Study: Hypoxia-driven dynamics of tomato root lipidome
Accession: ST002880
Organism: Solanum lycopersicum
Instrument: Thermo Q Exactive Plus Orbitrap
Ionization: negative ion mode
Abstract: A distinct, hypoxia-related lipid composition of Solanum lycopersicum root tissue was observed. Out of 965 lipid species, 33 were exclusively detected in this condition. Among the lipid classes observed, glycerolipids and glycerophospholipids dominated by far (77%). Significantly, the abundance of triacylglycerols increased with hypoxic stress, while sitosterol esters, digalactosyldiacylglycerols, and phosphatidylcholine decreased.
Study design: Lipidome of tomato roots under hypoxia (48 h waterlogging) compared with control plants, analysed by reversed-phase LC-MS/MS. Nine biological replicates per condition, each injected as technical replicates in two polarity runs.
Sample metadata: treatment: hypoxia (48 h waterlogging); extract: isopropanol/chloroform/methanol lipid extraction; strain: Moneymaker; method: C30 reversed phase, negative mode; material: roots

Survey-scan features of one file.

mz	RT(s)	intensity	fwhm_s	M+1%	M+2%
867.6363	1264	1.2e5	11	52	-
138.0186	1266	2.7e5	200	-	-
872.6839	1266	2.4e5	10	77	20
112.9806	1266	2.4e5	76	-	-
527.4475	1266	2.3e5	10	35	-
127.0389	1266	1.0e5	38	-	-
666.6048	1266	6.3e4	8	-	-
156.8939	1267	1.6e5	214	-	-
134.9206	1267	1.3e5	8	-	-
334.8549	1267	1.0e5	31	-	-
940.6716	1267	4.9e4	8	-	-
208.8849	1267	4.8e4	91	-	-
146.9219	1269	2.5e5	14	-	-
131.0338	1269	2.0e5	495	-	-
161.8931	1269	1.0e5	167	-	-
227.9817	1269	5.0e4	10	-	-
187.8882	1270	1.4e5	338	-	-
158.8922	1270	8.8e4	13	-	-
798.6019	1270	6.5e4	10	51	-
637.5896	1272	8.5e4	10	-	-
330.8572	1272	7.9e4	26	-	-
338.8580	1272	5.8e4	24	-	-
200.8583	1274	4.9e5	14	-	-
902.6948	1274	4.2e5	13	52	18
160.9174	1274	3.8e5	26	-	-
216.8534	1274	3.6e5	6	-	-
259.9008	1274	2.2e5	16	-	-
136.8905	1274	2.1e5	24	-	-
336.8560	1274	1.4e5	26	-	-
176.9125	1274	1.4e5	14	-	-
303.8987	1274	1.3e5	24	21	-
201.8585	1274	1.2e5	18	-	-
115.9155	1274	1.2e5	18	-	-
157.9001	1274	1.1e5	59	-	-
158.9814	1274	1.0e5	35	-	-
256.9064	1274	1.0e5	16	-	-
332.8553	1274	9.3e4	23	-	-
115.8785	1274	9.2e4	19	-	-
335.8564	1274	7.2e4	21	-	-
144.9284	1274	7.1e4	27	-	-
217.8537	1274	7.0e4	6	-	-
198.8638	1274	6.8e4	13	-	-
144.9164	1274	6.4e4	27	-	-
119.9333	1274	5.9e4	13	-	-
274.8962	1274	5.4e4	24	-	-
260.8994	1274	5.0e4	21	-	-
679.5677	1275	3.3e5	8	49	-
113.0230	1275	2.8e5	43	-	-
696.6154	1275	2.0e5	10	41	-
159.0391	1275	9.0e4	34	-	-
144.9782	1275	6.3e4	19	-	-
764.6027	1277	1.3e5	11	65	-
824.6184	1278	5.3e4	8	56	-
127.0389	1280	9.6e4	50	-	-
164.8946	1282	1.0e5	207	-	-
234.9293	1282	5.4e4	16	-	-
219.8783	1283	3.5e5	338	-	-
114.9886	1283	1.7e5	488	-	-
115.9154	1283	9.6e4	21	-	-
159.0411	1283	6.1e4	8	-	-
115.9608	1283	6.0e4	14	-	-
111.0074	1283	5.5e4	34	-	-
821.6316	1285	1.2e5	8	57	18
158.9683	1285	1.0e5	43	-	-
158.8922	1285	9.6e4	13	-	-
186.8874	1285	8.6e4	50	-	-
115.8796	1285	8.5e4	19	-	-
158.9095	1285	7.9e4	48	-	-
236.9301	1285	6.9e4	35	-	-
974.7233	1285	6.1e4	11	57	-
116.8870	1285	5.9e4	24	-	-
671.4881	1287	1.8e5	8	47	-
938.6556	1287	1.4e5	10	52	-
598.1917	1287	1.3e5	103	-	-
984.6459	1287	1.3e5	10	84	35
555.4790	1287	5.3e4	13	53	-
113.0237	1290	2.5e5	11	-	-
752.6031	1290	1.5e5	11	49	-
684.6155	1291	2.6e5	9	53	15
146.9225	1293	3.2e5	30	-	-
947.5325	1293	9.2e4	11	75	-
946.5335	1293	5.7e4	8	-	-
353.2126	1296	1.2e5	396	-	-
896.6390	1296	6.3e4	9	-	-
644.1813	1297	1.4e5	22	30	-
764.6030	1301	5.0e5	10	45	12
810.5931	1301	2.4e5	10	62	22
112.9978	1301	8.4e4	43	-	-
322.7980	1301	6.5e4	18	-	-
100.9246	1302	4.1e5	17	10	-
130.9278	1302	2.7e5	34	-	-
213.9104	1302	2.6e5	18	-	-
259.9009	1302	2.2e5	13	-	-
336.8560	1302	1.5e5	24	-	-
199.8506	1302	1.4e5	16	-	-
101.9228	1302	1.3e5	30	-	-
333.8561	1302	1.3e5	18	-	-
210.9161	1302	1.3e5	27	-	-
334.8551	1302	1.2e5	19	-	-
583.1367	1302	1.2e5	27	-	-
